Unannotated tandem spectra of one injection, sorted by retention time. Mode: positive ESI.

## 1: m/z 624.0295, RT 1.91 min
Dominant: 622.0289
Intermediate: 540.0038 558.0164
Minor: 309.9501 331.9509 351.9577 393.9699 413.9817 415.9721 455.9890 476.0054 477.9925 624.0374

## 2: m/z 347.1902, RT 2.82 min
Dominant: 185.1145
Intermediate: 186.1160
Minor: 105.0680 208.1112 245.1253 292.0484 345.1733

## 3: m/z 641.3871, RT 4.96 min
Dominant: 207.0990 333.2036
Intermediate: 287.1611 315.1927 334.2066
Minor: 206.1263 208.1027 246.1559 316.1946 355.1834

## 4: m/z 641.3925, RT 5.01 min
Dominant: 207.0997 333.2037
Intermediate: 206.1263 315.1920 334.2083
Minor: 133.0612 205.1172 229.0806 246.1593 247.1300 287.1642 331.1835 349.1696 355.1881

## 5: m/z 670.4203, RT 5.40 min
Dominant: 670.4194
Intermediate: 357.2012 667.4556
Minor: 337.1061 337.1722 371.1593

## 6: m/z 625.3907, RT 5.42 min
Dominant: 625.3911
Intermediate: 622.0281
Minor: 291.1907 315.1908 337.1089 357.2085 478.0074 622.4327 622.5165 623.0283

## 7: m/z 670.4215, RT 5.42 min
Dominant: 670.4193
Intermediate: 337.1768 357.1998
Minor: 339.1875

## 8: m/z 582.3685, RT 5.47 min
Dominant: 582.3702
Minor: 155.0666 243.1167 315.1790

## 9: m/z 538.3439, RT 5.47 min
Dominant: 538.3415
Minor: 171.0617 199.0931

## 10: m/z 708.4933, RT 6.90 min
Dominant: 708.4960
Intermediate: 704.4374 704.5402

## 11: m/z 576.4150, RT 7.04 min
Dominant: 576.4143
Intermediate: 321.1785

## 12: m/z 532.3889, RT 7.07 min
Dominant: 532.3901
Minor: 290.9464 349.1828

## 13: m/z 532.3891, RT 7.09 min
Dominant: 532.3882
Minor: 337.1080

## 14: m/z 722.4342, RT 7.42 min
Dominant: 722.4349
Minor: 152.1096 341.1798 522.2869 719.3959

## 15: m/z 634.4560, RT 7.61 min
Dominant: 634.4556
Intermediate: 357.1547

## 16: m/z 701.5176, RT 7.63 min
Dominant: 701.5179
Minor: 701.3671

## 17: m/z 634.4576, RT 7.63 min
Dominant: 634.4566
Intermediate: 327.2317 357.1548 632.4485

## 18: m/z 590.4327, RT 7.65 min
Dominant: 590.4311
Intermediate: 334.2452

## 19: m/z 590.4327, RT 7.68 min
Dominant: 590.4330
Intermediate: 323.1931 333.1552

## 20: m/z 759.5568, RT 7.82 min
Dominant: 759.5591
Minor: 183.3882

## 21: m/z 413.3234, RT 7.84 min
Dominant: 413.3238
Minor: 121.1041 177.1024 411.3762

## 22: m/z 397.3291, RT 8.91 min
Dominant: 397.3289
Minor: 121.1010 145.0128 174.9931 254.0981 313.1722 355.1785

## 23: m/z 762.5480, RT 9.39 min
Dominant: 762.5468
Intermediate: 103.0501 149.0551 167.0426 203.0671 213.0517 231.0637 274.2162 286.2737 744.5320
Minor: 352.2856 423.2482 441.2614 745.5456

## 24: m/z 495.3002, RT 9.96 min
Dominant: 495.3011
Minor: 413.2700 414.2704

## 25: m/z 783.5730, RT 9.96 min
Dominant: 393.2975 394.3026 413.2666
Intermediate: 301.1386 414.2721
Minor: 281.1708 302.1431 313.2779 395.3012 415.2681 589.4813 781.4927

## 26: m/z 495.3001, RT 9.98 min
Dominant: 495.2994
Minor: 254.1022 414.2710 415.2712 493.3868

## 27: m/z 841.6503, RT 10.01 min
Dominant: 413.2668 414.2700 451.3750
Intermediate: 301.1398 415.2776 452.3769
Minor: 262.2564 449.3453 838.7004

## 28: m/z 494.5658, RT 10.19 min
Dominant: 494.5651
Minor: 494.4161

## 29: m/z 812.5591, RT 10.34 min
Dominant: 723.5526 812.5594
Intermediate: 636.5125 682.5279 724.5447
Minor: 637.5254 683.5376 721.5214 795.5316 796.5394 809.6019

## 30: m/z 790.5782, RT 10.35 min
Dominant: 231.0604 790.5792
Intermediate: 149.0563 168.0265 203.0676 213.0500 286.2717 292.2598 293.2473 302.2459 310.2737 352.2845 406.2575 772.5615

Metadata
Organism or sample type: Cyanobacteria
MS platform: maXis
Study: Cyanobacteria Plate 32 33 34
MassIVE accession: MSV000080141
